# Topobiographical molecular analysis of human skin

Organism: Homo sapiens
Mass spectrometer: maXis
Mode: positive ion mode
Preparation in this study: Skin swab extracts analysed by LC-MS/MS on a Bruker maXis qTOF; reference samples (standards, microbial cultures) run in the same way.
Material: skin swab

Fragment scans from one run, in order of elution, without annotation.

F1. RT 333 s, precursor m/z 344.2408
{"mass_to_charge": [327.2572, 319.1805, 308.2250, 293.2014, 291.2713, 291.1931, 268.1729, 267.1451, 265.1364, 263.1954, 247.1685, 245.1939, 239.2009, 237.1911, 233.1605, 215.1644, 195.0930, 194.1273, 193.1539, 193.1215, 187.1502, 187.1066, 167.1069, 167.0837, 166.0830, 165.0877, 164.0762, 163.0747, 153.1229, 151.1073, 143.0739, 139.1113, 107.0872, 106.0341, 105.0329, 91.0517],
 "y": [3.8, 4.1, 3.3, 3.4, 3.8, 9.3, 3.4, 3.3, 3.4, 3.3, 4.6, 3.4, 3.3, 3.8, 3.6, 3.6, 3.3, 7.0, 3.4, 33.3, 3.4, 3.4, 3.8, 3.9, 3.4, 3.6, 13.9, 100.0, 3.4, 3.4, 3.6, 3.9, 3.4, 3.3, 35.6, 3.8]}

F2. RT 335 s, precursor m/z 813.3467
{"mass_to_charge": [813.3527, 810.3994, 809.3915, 804.4099, 733.3616, 674.2291, 586.3456, 574.2843, 570.2816, 513.2443, 467.2509, 453.2262, 421.2063, 315.1567, 311.2005, 302.1605, 252.1914, 251.1772, 229.1280, 197.1272, 195.1170, 184.1161, 181.1232, 181.0988, 167.0837, 159.1152, 158.1050, 141.0925, 123.0817, 121.1024, 119.0848, 115.0500, 109.0627, 105.0708, 98.9787, 91.0518],
 "y": [100.0, 8.1, 4.6, 3.9, 5.2, 4.0, 4.0, 5.0, 4.3, 4.3, 4.1, 4.3, 3.9, 3.9, 4.7, 4.9, 4.3, 11.3, 4.3, 4.6, 5.8, 4.4, 4.3, 9.2, 5.2, 3.9, 3.9, 6.2, 3.9, 4.1, 11.4, 3.7, 3.9, 3.7, 3.7, 5.3]}

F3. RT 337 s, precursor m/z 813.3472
{"mass_to_charge": [813.3504, 810.4654, 808.0005, 797.5043, 732.3484, 717.3159, 633.2878, 573.2640, 513.2441, 468.1842, 460.4772, 453.2245, 432.2416, 395.2155, 393.2036, 371.1222, 365.2246, 358.2444, 313.2116, 269.1275, 251.1776, 229.1221, 203.1015, 198.1426, 197.1288, 187.1078, 171.1114, 166.0752, 141.0692, 137.0926, 131.0870, 129.0669, 125.0971, 119.0851, 117.0682, 105.0690],
 "y": [100.0, 6.1, 6.4, 6.8, 8.5, 6.1, 12.0, 6.1, 8.5, 6.8, 7.3, 8.3, 7.1, 6.4, 6.8, 6.6, 8.7, 6.1, 6.1, 6.6, 13.2, 6.1, 6.1, 6.6, 8.5, 9.4, 8.5, 7.8, 10.9, 7.3, 8.7, 7.1, 6.6, 11.6, 11.3, 13.4]}

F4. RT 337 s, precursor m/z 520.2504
{"mass_to_charge": [517.3049, 503.2238, 495.1204, 465.3351, 398.6667, 398.2738, 391.2493, 369.1302, 349.1847, 323.1493, 311.2339, 307.2378, 299.1683, 275.8123, 269.1787, 265.1078, 244.0618, 222.1185, 221.1176, 207.0639, 199.1485, 185.1346, 184.0724, 183.1006, 181.0483, 175.1399, 167.0373, 164.0766, 163.0738, 151.0436, 149.1292, 149.0942, 149.0241, 119.0872, 117.0894, 105.0320],
 "y": [9.1, 16.1, 8.4, 8.0, 8.7, 9.4, 9.1, 17.5, 8.4, 17.1, 8.4, 8.7, 8.0, 8.7, 13.3, 18.2, 9.1, 14.0, 24.1, 7.7, 10.5, 7.7, 12.6, 7.7, 8.4, 7.7, 11.2, 23.8, 100.0, 8.0, 8.0, 9.1, 10.1, 7.7, 45.5, 35.3]}

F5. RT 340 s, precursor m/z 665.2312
{"mass_to_charge": [663.3961, 663.3323, 661.3954, 648.3785, 585.1863, 511.2238, 507.2353, 494.2139, 456.2760, 437.2035, 427.2793, 380.2161, 378.2029, 365.1215, 354.1283, 353.1226, 352.1234, 351.1183, 350.1587, 349.1995, 338.1145, 337.1052, 258.1141, 256.0103, 227.1252, 211.0661, 196.1411, 193.1219, 171.0412, 163.0733, 157.1017, 157.0818, 142.0862, 139.0338, 136.1213, 105.0455],
 "y": [7.6, 5.5, 5.5, 5.2, 5.7, 6.2, 5.7, 5.5, 10.0, 5.2, 5.2, 6.2, 5.7, 6.9, 5.7, 12.8, 23.5, 100.0, 5.5, 7.1, 17.3, 45.5, 6.9, 5.2, 8.3, 5.5, 5.2, 5.9, 5.2, 5.7, 5.0, 5.7, 5.7, 5.7, 5.0, 5.9]}

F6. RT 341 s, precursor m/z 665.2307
{"mass_to_charge": [663.4048, 663.3430, 633.3885, 615.4633, 605.9808, 565.2980, 412.2897, 365.1322, 353.1234, 352.1213, 351.1194, 348.6646, 339.1099, 338.1077, 337.1030, 335.2171, 330.1392, 321.1676, 304.1752, 302.1709, 288.1641, 279.1438, 261.1028, 251.1380, 245.1550, 243.1464, 227.1222, 205.1209, 200.9397, 189.1188, 178.9996, 173.1390, 147.1136, 137.1321, 109.1001, 91.0534],
 "y": [6.2, 7.9, 5.5, 5.5, 6.0, 5.5, 6.0, 9.5, 10.0, 43.4, 100.0, 6.0, 7.4, 17.9, 70.2, 6.0, 5.5, 5.5, 5.3, 6.7, 5.3, 8.6, 6.4, 6.0, 8.4, 6.0, 6.7, 5.3, 5.5, 6.4, 5.3, 5.7, 5.3, 5.7, 6.0, 5.7]}

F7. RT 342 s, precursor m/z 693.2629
{"mass_to_charge": [691.4122, 677.4371, 665.3690, 513.4106, 502.7407, 459.2236, 454.2354, 449.2450, 439.3211, 389.1886, 384.2390, 383.2225, 381.1131, 367.2421, 366.1366, 365.9125, 365.1347, 352.1200, 351.1179, 343.1552, 330.1223, 300.1835, 289.1741, 275.0665, 255.1870, 252.1220, 237.1234, 230.1494, 227.1252, 201.0919, 193.0985, 191.1392, 159.0765, 141.0642, 125.0571, 105.0720],
 "y": [6.4, 9.3, 6.4, 5.6, 5.3, 7.3, 5.8, 5.8, 5.1, 6.4, 8.0, 5.8, 8.0, 6.9, 26.9, 5.8, 100.0, 18.2, 60.2, 5.3, 5.6, 6.2, 5.6, 4.9, 6.7, 5.3, 5.3, 5.1, 5.6, 5.3, 5.1, 4.9, 5.6, 4.9, 5.3, 4.9]}

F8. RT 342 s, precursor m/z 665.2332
{"mass_to_charge": [663.4072, 663.3416, 658.8874, 620.9951, 617.3293, 444.8692, 439.3220, 424.1495, 389.2201, 372.2031, 365.1411, 352.1231, 351.1193, 339.1698, 339.1133, 338.1049, 337.1940, 337.1045, 335.2136, 333.2073, 315.1604, 279.2303, 268.1988, 263.1339, 239.1515, 233.1481, 223.1041, 215.1623, 197.9999, 181.1259, 171.9655, 151.0656, 149.1292, 143.0809, 122.0781, 97.0647],
 "y": [5.8, 4.4, 3.0, 3.0, 3.0, 3.4, 3.1, 4.0, 3.1, 3.0, 3.9, 24.4, 100.0, 5.5, 7.2, 27.6, 3.2, 88.0, 6.6, 3.7, 2.8, 3.0, 3.9, 3.0, 3.0, 3.2, 2.8, 2.8, 2.8, 2.8, 2.8, 3.0, 3.1, 3.1, 3.0, 3.5]}

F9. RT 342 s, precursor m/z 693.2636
{"mass_to_charge": [691.3760, 690.7980, 647.7433, 619.3909, 605.2863, 507.9699, 475.2701, 455.0241, 404.3355, 399.2862, 381.2209, 367.1337, 366.1402, 365.1335, 353.0905, 352.1253, 351.1182, 347.2480, 343.1328, 337.0977, 329.1947, 289.1269, 283.0786, 267.1644, 259.1245, 251.0719, 245.1470, 243.0597, 239.1730, 229.1492, 207.0732, 165.1234, 143.1047, 113.0581, 109.0981, 97.1059],
 "y": [7.2, 4.3, 4.3, 4.3, 4.7, 4.9, 4.9, 4.5, 5.6, 4.3, 4.3, 7.4, 21.4, 100.0, 5.0, 16.3, 74.6, 4.3, 4.1, 8.0, 5.2, 5.0, 5.6, 4.3, 4.3, 4.3, 4.1, 4.1, 5.0, 5.0, 4.1, 4.1, 4.7, 4.3, 4.3, 4.3]}

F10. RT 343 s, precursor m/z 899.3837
{"mass_to_charge": [899.3866, 897.4543, 895.4359, 839.3474, 819.3977, 818.3892, 737.3419, 677.4650, 676.6218, 657.5460, 604.1288, 489.7557, 479.2358, 419.2210, 397.2363, 338.2153, 337.2145, 305.1748, 277.1935, 249.1634, 237.1480, 199.1458, 197.1335, 181.1233, 181.0981, 171.1141, 167.1042, 155.0845, 145.1006, 143.0865, 133.1004, 131.0849, 119.0865, 117.0695, 107.0854, 105.0667],
 "y": [100.0, 4.8, 4.0, 4.1, 7.4, 7.9, 4.0, 4.2, 4.2, 3.8, 4.1, 3.7, 5.5, 4.1, 7.6, 6.8, 10.9, 3.7, 9.3, 3.8, 4.9, 4.6, 5.6, 4.0, 5.7, 6.4, 4.5, 3.8, 4.9, 4.5, 3.8, 5.7, 5.2, 5.9, 5.0, 5.0]}

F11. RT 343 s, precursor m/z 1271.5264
{"mass_to_charge": [1271.5327, 1267.5752, 1213.5093, 1212.5012, 1211.5049, 1153.4852, 1152.4965, 1151.4839, 1093.4794, 1092.4620, 1091.4622, 1048.4679, 1033.4607, 1032.4550, 1031.4454, 973.4368, 971.4202, 913.4205, 912.3958, 911.4058, 852.3856, 851.3846, 792.4222, 791.3704, 731.3381, 649.3339, 529.2880, 469.2697, 304.1858, 249.1590, 230.0982, 221.1323, 219.1086, 209.1245, 207.1183, 167.0849],
 "y": [100.0, 10.9, 9.1, 19.1, 15.7, 9.3, 14.1, 21.1, 13.7, 7.2, 21.7, 5.6, 8.7, 12.7, 10.7, 8.9, 8.7, 5.6, 8.9, 5.6, 5.8, 7.0, 6.6, 8.3, 6.2, 11.5, 6.8, 8.5, 5.6, 6.2, 6.8, 5.6, 7.4, 5.4, 8.5, 10.3]}

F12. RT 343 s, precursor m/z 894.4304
{"mass_to_charge": [894.4387, 850.3270, 819.3859, 818.3882, 817.4873, 817.3870, 719.3140, 705.4064, 599.2898, 577.3004, 539.2610, 518.2767, 517.2807, 458.2658, 457.2595, 419.2164, 337.2129, 277.1945, 251.1223, 235.1444, 219.1142, 213.1364, 209.1338, 197.1274, 193.0978, 181.1001, 179.1088, 179.0777, 165.0928, 157.0986, 155.0810, 131.0865, 129.0696, 117.0694, 116.0584, 115.0518],
 "y": [100.0, 23.6, 23.6, 38.5, 20.9, 95.3, 23.6, 24.3, 26.3, 19.6, 28.4, 25.0, 33.1, 20.9, 46.6, 23.6, 45.3, 21.6, 25.7, 27.7, 26.3, 35.1, 20.9, 27.0, 43.2, 23.0, 18.9, 25.0, 20.3, 20.9, 20.9, 27.0, 37.2, 36.5, 19.6, 18.9]}

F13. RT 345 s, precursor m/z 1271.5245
{"mass_to_charge": [1271.5281, 1269.5702, 1268.5909, 1267.5563, 1266.5455, 1213.5289, 1212.5223, 1211.5070, 1153.5299, 1152.4868, 1151.4943, 1092.4668, 1091.4630, 1033.4498, 1032.4550, 1031.4403, 974.4254, 972.4216, 912.3987, 911.3916, 852.3745, 851.3780, 791.3417, 747.3680, 590.3267, 530.3053, 470.2641, 441.2492, 205.0987, 197.1307, 192.0969, 183.1160, 169.1251, 169.0992, 167.0826, 143.0836],
 "y": [100.0, 15.7, 10.5, 11.3, 6.3, 7.4, 25.9, 25.5, 6.5, 23.3, 19.8, 29.4, 25.9, 10.7, 15.5, 10.5, 6.3, 12.2, 12.2, 12.2, 13.3, 11.5, 6.5, 7.2, 6.3, 9.1, 8.1, 7.2, 8.1, 6.3, 7.8, 9.8, 6.8, 12.4, 6.8, 8.7]}

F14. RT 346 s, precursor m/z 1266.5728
{"mass_to_charge": [1266.5681, 1212.5077, 1211.5059, 1152.4994, 1151.4904, 1092.4562, 1091.4691, 1031.4478, 911.3999, 852.3993, 851.3812, 791.3453, 710.1870, 709.3660, 589.3184, 550.3563, 529.2919, 469.2676, 446.0604, 427.2597, 365.2090, 345.2167, 295.1513, 261.1840, 253.1582, 232.9475, 223.1515, 209.1333, 195.1204, 193.1011, 181.1035, 175.1098, 117.0669, 105.0719, 95.0479, 91.0534],
 "y": [100.0, 24.5, 64.6, 27.3, 98.2, 52.7, 47.3, 26.4, 38.2, 27.3, 29.1, 29.1, 23.6, 30.0, 40.9, 25.5, 29.1, 27.3, 23.6, 49.1, 29.1, 28.2, 33.6, 22.7, 39.1, 22.7, 24.5, 23.6, 22.7, 34.5, 24.5, 23.6, 24.5, 23.6, 23.6, 37.3]}

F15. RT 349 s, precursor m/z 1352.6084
{"mass_to_charge": [1352.6138, 1298.5710, 1297.5448, 1239.5083, 1238.5249, 1237.5420, 1178.5015, 1177.5049, 1118.4802, 1117.4618, 1058.4503, 997.4379, 877.4056, 862.5266, 675.3494, 616.3509, 615.3194, 556.3102, 555.3027, 496.2973, 495.2903, 407.2185, 397.2085, 381.2183, 321.1780, 295.1752, 267.1413, 257.1386, 243.1176, 209.1338, 205.0951, 195.1203, 193.1176, 145.1045, 129.0683, 107.0826],
 "y": [100.0, 20.7, 73.2, 14.6, 25.0, 24.4, 16.5, 34.8, 15.9, 14.6, 20.7, 25.6, 14.6, 19.5, 16.5, 16.5, 23.2, 17.7, 18.9, 18.9, 34.8, 14.6, 15.2, 14.6, 22.6, 15.9, 28.7, 18.9, 18.9, 15.2, 17.7, 14.6, 14.0, 15.2, 26.8, 15.2]}

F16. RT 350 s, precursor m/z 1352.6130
{"mass_to_charge": [1352.6072, 1298.5498, 1297.5444, 1238.5269, 1237.5210, 1178.4907, 1177.5026, 997.4411, 938.4332, 877.3919, 736.3619, 735.3602, 676.3539, 675.3488, 615.3242, 602.3690, 556.3165, 513.3031, 495.2928, 435.2658, 357.2119, 303.1772, 271.1139, 255.1118, 245.1268, 239.0990, 232.1169, 229.1038, 228.1509, 225.1290, 223.1367, 221.1284, 219.1190, 213.1274, 181.0993, 169.0999],
 "y": [100.0, 33.1, 55.6, 64.1, 50.0, 30.3, 23.2, 23.2, 21.1, 22.5, 21.8, 19.0, 17.6, 22.5, 23.2, 18.3, 19.7, 20.4, 41.6, 18.3, 17.6, 19.0, 16.9, 21.8, 19.0, 18.3, 19.7, 31.7, 19.0, 23.2, 24.6, 40.1, 21.8, 20.4, 19.0, 29.6]}

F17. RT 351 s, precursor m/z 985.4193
{"mass_to_charge": [985.4247, 982.4788, 981.8006, 904.4308, 843.8173, 746.3428, 745.3291, 686.3193, 685.3160, 671.4440, 625.2982, 581.9877, 566.2941, 565.2870, 506.2516, 505.2445, 364.2369, 363.2299, 303.2052, 264.1831, 249.1684, 247.1486, 220.1202, 211.1540, 210.1354, 181.1037, 169.0976, 167.0864, 159.1147, 155.0855, 147.1147, 146.1032, 145.1025, 131.0855, 117.0725, 94.0756],
 "y": [100.0, 4.7, 3.6, 3.8, 3.9, 3.6, 6.0, 3.5, 6.8, 10.2, 6.5, 3.8, 3.6, 3.5, 3.5, 4.0, 3.9, 4.7, 4.3, 3.6, 3.5, 3.6, 5.5, 4.8, 3.5, 3.9, 4.7, 4.0, 9.3, 8.3, 4.7, 8.1, 12.0, 4.3, 5.3, 4.0]}

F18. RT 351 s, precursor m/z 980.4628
{"mass_to_charge": [980.4628, 978.5518, 905.4326, 904.4227, 903.4069, 745.3303, 686.3141, 685.3208, 663.3245, 625.3018, 604.7631, 603.3044, 505.2594, 363.2303, 303.2125, 261.1655, 235.1434, 231.1126, 223.1533, 207.1071, 191.0843, 185.1308, 183.1133, 179.0825, 173.8845, 169.1030, 167.0780, 165.0698, 158.0701, 143.0824, 135.1192, 129.0697, 120.0546, 117.0681, 114.0751, 107.0840],
 "y": [100.0, 34.3, 31.4, 50.0, 39.2, 31.4, 29.4, 25.5, 58.8, 33.3, 27.4, 26.5, 25.5, 43.1, 34.3, 37.3, 32.3, 28.4, 38.2, 31.4, 28.4, 26.5, 43.1, 30.4, 27.4, 32.3, 26.5, 44.1, 25.5, 57.9, 28.4, 37.3, 36.3, 38.2, 26.5, 37.3]}

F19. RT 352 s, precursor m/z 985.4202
{"mass_to_charge": [985.4269, 983.4277, 982.4720, 980.4695, 906.4269, 820.2825, 745.3394, 742.3389, 685.3171, 625.2997, 615.8289, 565.2766, 543.2921, 445.2359, 369.7334, 363.2227, 350.1961, 303.2093, 259.1758, 249.1729, 248.1508, 235.1531, 232.1385, 225.1627, 222.1388, 205.1069, 193.1020, 191.0835, 183.1144, 155.0930, 153.0909, 149.0953, 119.0822, 105.0682, 95.0364, 91.0524],
 "y": [100.0, 6.7, 7.2, 8.4, 10.2, 6.7, 12.9, 7.2, 9.9, 12.9, 6.4, 6.7, 6.9, 8.2, 7.4, 11.4, 6.2, 7.2, 6.4, 7.9, 10.9, 7.4, 6.9, 7.4, 6.2, 6.7, 19.6, 8.4, 6.2, 6.9, 10.6, 6.2, 6.7, 12.9, 7.4, 7.2]}

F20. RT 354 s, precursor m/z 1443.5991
{"mass_to_charge": [1443.6083, 1440.6512, 1439.6704, 1385.5988, 1384.5956, 1383.5884, 1325.5818, 1324.5688, 1323.6353, 1323.5604, 1263.5398, 1204.5001, 1203.5282, 1203.4598, 1144.4891, 1083.4758, 881.4440, 711.4023, 581.3169, 563.3717, 457.2069, 435.2440, 429.7779, 369.3552, 350.1553, 306.2004, 298.1687, 286.1767, 286.1330, 259.1325, 247.1467, 225.1326, 211.1154, 209.1528, 199.1375, 185.1023],
 "y": [100.0, 12.4, 10.4, 18.4, 32.4, 42.0, 14.4, 26.4, 12.8, 35.6, 22.0, 13.2, 9.6, 9.6, 10.0, 12.8, 10.4, 10.0, 11.2, 9.6, 10.0, 9.6, 10.4, 10.0, 9.6, 10.0, 11.2, 10.0, 9.2, 9.2, 10.0, 10.0, 9.6, 16.4, 10.4, 9.6]}

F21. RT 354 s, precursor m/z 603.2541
{"mass_to_charge": [601.3748, 590.8274, 569.3297, 526.2710, 517.3922, 482.1783, 455.7500, 452.2213, 451.2874, 447.2252, 432.7216, 425.2602, 370.1082, 367.1433, 366.1387, 365.1349, 317.1899, 315.1960, 282.1717, 277.2209, 264.1704, 262.1122, 261.1090, 260.1005, 253.1461, 227.1273, 211.2021, 207.1364, 163.0695, 151.0731, 137.0927, 127.1133, 125.0594, 111.0756, 111.0128, 109.0629],
 "y": [4.2, 4.2, 6.1, 4.4, 4.7, 4.5, 4.7, 3.8, 5.2, 3.8, 4.0, 4.0, 4.4, 8.0, 28.5, 100.0, 3.8, 5.1, 4.9, 3.8, 4.0, 15.7, 74.0, 7.0, 5.2, 4.4, 4.0, 3.8, 3.8, 4.0, 4.0, 4.7, 5.1, 4.9, 4.0, 3.8]}

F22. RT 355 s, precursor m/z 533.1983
{"mass_to_charge": [531.3642, 522.1490, 521.1483, 505.1412, 504.1443, 503.1359, 400.1114, 399.1095, 381.0984, 370.0868, 364.1227, 363.1284, 362.1273, 359.0771, 341.0666, 277.0695, 215.0233, 197.0099, 164.0775, 163.0748, 160.9894, 106.0353, 105.0325],
 "y": [1.4, 1.1, 2.4, 2.1, 6.7, 32.3, 1.0, 3.4, 1.9, 1.1, 3.3, 13.3, 100.0, 2.4, 2.8, 1.1, 1.8, 1.3, 2.0, 11.8, 1.4, 1.6, 18.6]}

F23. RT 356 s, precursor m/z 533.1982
{"mass_to_charge": [531.3685, 530.3699, 521.1511, 513.3552, 504.1404, 503.1386, 476.3364, 417.1161, 399.1101, 388.1926, 365.1349, 364.1231, 363.1327, 362.1260, 360.0827, 337.2687, 314.0916, 310.2452, 301.1175, 265.2081, 255.0534, 245.2206, 229.1489, 221.0094, 197.0103, 164.0760, 163.0747, 160.9881, 144.1075, 144.0884, 135.0793, 131.0841, 127.1130, 111.0733, 107.0847, 105.0326],
 "y": [17.4, 2.8, 3.3, 2.1, 8.8, 24.9, 2.1, 2.1, 2.0, 2.3, 2.7, 4.6, 8.5, 100.0, 2.0, 2.2, 2.7, 2.0, 2.3, 2.0, 2.4, 1.9, 1.9, 2.0, 1.9, 1.9, 11.0, 2.4, 2.0, 2.3, 2.1, 2.1, 2.3, 1.9, 2.1, 21.0]}

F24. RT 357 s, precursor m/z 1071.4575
{"mass_to_charge": [1071.4611, 1067.5081, 1011.4193, 951.4162, 892.4858, 891.3984, 832.3687, 831.3756, 772.3669, 771.3455, 712.3424, 711.3302, 651.3096, 592.2984, 591.2931, 509.2949, 495.7841, 390.2528, 389.2414, 366.1826, 273.1593, 247.1495, 245.1274, 237.1694, 213.1654, 209.1306, 202.0781, 197.1309, 193.1009, 185.1319, 167.0878, 158.1062, 147.1152, 145.1010, 143.0836, 117.0696],
 "y": [100.0, 9.3, 9.3, 14.6, 7.1, 14.9, 9.1, 23.7, 16.4, 10.8, 9.8, 14.1, 9.3, 9.6, 8.8, 11.3, 8.3, 9.3, 13.9, 7.6, 7.1, 8.1, 13.9, 7.1, 8.1, 8.8, 7.3, 12.1, 13.6, 7.1, 12.6, 7.1, 9.1, 10.3, 8.8, 17.9]}

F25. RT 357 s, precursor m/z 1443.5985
{"mass_to_charge": [1443.6041, 1440.6759, 1439.6753, 1438.6499, 1397.4668, 1386.5808, 1385.5970, 1384.5883, 1383.5875, 1325.5669, 1324.5664, 1323.5569, 1264.5437, 1263.5479, 1205.5367, 1204.5284, 1203.5256, 1083.4846, 899.3531, 719.3940, 703.3730, 642.3571, 641.3482, 583.3361, 566.3385, 445.2357, 429.2171, 362.1913, 311.1672, 245.1781, 237.1725, 211.1487, 202.9541, 155.0833, 143.0868, 131.0842],
 "y": [100.0, 9.3, 20.7, 13.0, 7.4, 9.6, 20.1, 35.9, 38.7, 9.3, 28.2, 24.8, 12.1, 24.8, 7.7, 12.1, 12.7, 9.3, 7.4, 8.1, 9.3, 7.4, 10.8, 8.4, 9.3, 7.7, 7.1, 7.7, 13.9, 7.4, 8.4, 7.4, 9.6, 8.1, 7.1, 13.6]}

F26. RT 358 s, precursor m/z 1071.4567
{"mass_to_charge": [1071.4601, 1069.5314, 1069.4392, 1068.5050, 1067.5110, 990.4448, 892.3889, 891.4062, 833.3887, 832.3792, 831.3832, 771.3571, 712.3328, 711.3390, 651.3093, 591.2902, 531.2775, 510.2838, 509.2884, 471.2800, 449.2668, 389.2501, 330.2294, 261.1622, 251.1725, 249.1700, 237.1570, 207.1120, 205.1049, 197.1302, 195.1118, 185.1335, 181.1061, 179.0811, 117.0696, 105.0664],
 "y": [100.0, 8.4, 7.0, 9.5, 9.9, 6.4, 5.3, 11.6, 7.7, 17.1, 6.2, 8.1, 5.7, 11.6, 8.8, 7.3, 8.1, 7.7, 5.7, 5.3, 13.9, 14.7, 10.1, 7.5, 6.4, 12.7, 5.3, 5.7, 5.7, 9.0, 5.9, 7.9, 5.9, 5.1, 8.1, 6.4]}

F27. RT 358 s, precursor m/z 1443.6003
{"mass_to_charge": [1443.5990, 1440.6467, 1439.6498, 1386.5785, 1385.5909, 1384.5854, 1383.5763, 1326.5599, 1325.5616, 1324.5591, 1323.5582, 1265.5433, 1264.5212, 1263.5280, 1204.5811, 1204.5083, 1203.5168, 1144.5358, 1143.5232, 827.8034, 823.3819, 821.3980, 701.3695, 593.3662, 575.3299, 455.2697, 331.1959, 326.2001, 253.1525, 236.1813, 219.1337, 215.0999, 197.1306, 188.1139, 168.0872, 159.1190],
 "y": [100.0, 10.2, 6.8, 12.4, 13.9, 16.1, 21.4, 8.7, 10.2, 11.5, 8.1, 9.4, 12.9, 15.0, 6.3, 5.7, 6.5, 6.5, 10.9, 5.4, 5.9, 5.9, 7.6, 5.7, 5.9, 6.1, 6.1, 7.0, 5.4, 6.3, 7.2, 7.6, 6.3, 6.1, 10.0, 5.4]}

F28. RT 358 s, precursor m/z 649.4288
{"mass_to_charge": [649.4225, 647.3960, 647.3724, 647.3378, 621.3116, 615.8428, 611.3760, 611.1696, 472.3616, 472.2233, 403.9715, 365.1341, 365.0191, 351.6779, 340.2113, 339.2643, 339.2110, 339.1046, 338.1055, 337.1033, 316.1280, 315.1849, 309.1677, 291.1924, 273.1835, 249.1443, 237.1516, 213.0404, 189.1324, 175.1082, 164.0953, 149.0553, 147.0755, 146.0545, 133.0865, 119.0849],
 "y": [6.1, 3.2, 6.2, 4.6, 3.3, 2.9, 3.4, 3.0, 3.2, 3.3, 3.3, 10.5, 3.4, 3.7, 2.9, 2.9, 3.3, 6.5, 30.0, 100.0, 7.6, 2.9, 3.2, 4.0, 2.9, 2.9, 3.3, 3.0, 3.2, 3.3, 2.9, 3.3, 3.0, 2.9, 3.4, 3.8]}

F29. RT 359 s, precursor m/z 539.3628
{"mass_to_charge": [539.3658, 537.3053, 536.3267, 533.8282, 533.3237, 532.3531, 531.8618, 531.3535, 530.8483, 523.3513, 522.3442, 521.3116, 519.3389, 509.3436, 507.3616, 489.3459, 452.7955, 379.1154, 337.1169, 277.2164, 265.1563, 261.1093, 243.1740, 241.1063, 233.1889, 231.1661, 183.1353, 177.1091, 165.0868, 125.0947, 121.0664, 111.0787, 109.1021, 109.0647, 107.9691, 102.0673],
 "y": [100.0, 15.8, 8.8, 8.6, 12.0, 6.8, 9.6, 21.3, 31.7, 9.1, 9.6, 12.2, 10.1, 8.3, 8.3, 9.6, 6.5, 9.6, 9.1, 12.5, 12.0, 14.6, 13.0, 7.0, 21.3, 6.8, 6.5, 6.5, 8.6, 6.8, 7.5, 6.5, 7.0, 6.5, 7.3, 6.8]}

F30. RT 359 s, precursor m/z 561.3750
{"mass_to_charge": [561.3758, 559.3389, 558.7993, 556.3518, 555.8455, 553.3636, 552.8622, 545.3677, 541.3337, 540.3510, 531.8625, 530.8522, 527.3436, 525.3785, 502.3702, 407.2006, 403.0887, 361.2266, 355.2832, 343.2985, 291.1930, 278.2242, 278.1512, 261.1075, 231.1153, 227.1279, 189.1607, 187.1525, 179.1750, 159.1165, 149.0902, 147.0740, 133.0834, 125.0954, 109.1062, 99.0807],
 "y": [100.0, 16.2, 11.1, 11.1, 17.5, 18.8, 14.1, 14.5, 10.3, 13.2, 10.7, 20.9, 17.9, 14.5, 10.7, 13.2, 11.1, 10.3, 10.3, 9.8, 18.8, 11.1, 9.8, 17.9, 11.1, 12.0, 12.0, 9.8, 9.8, 9.8, 10.7, 9.8, 9.8, 20.1, 14.1, 11.1]}
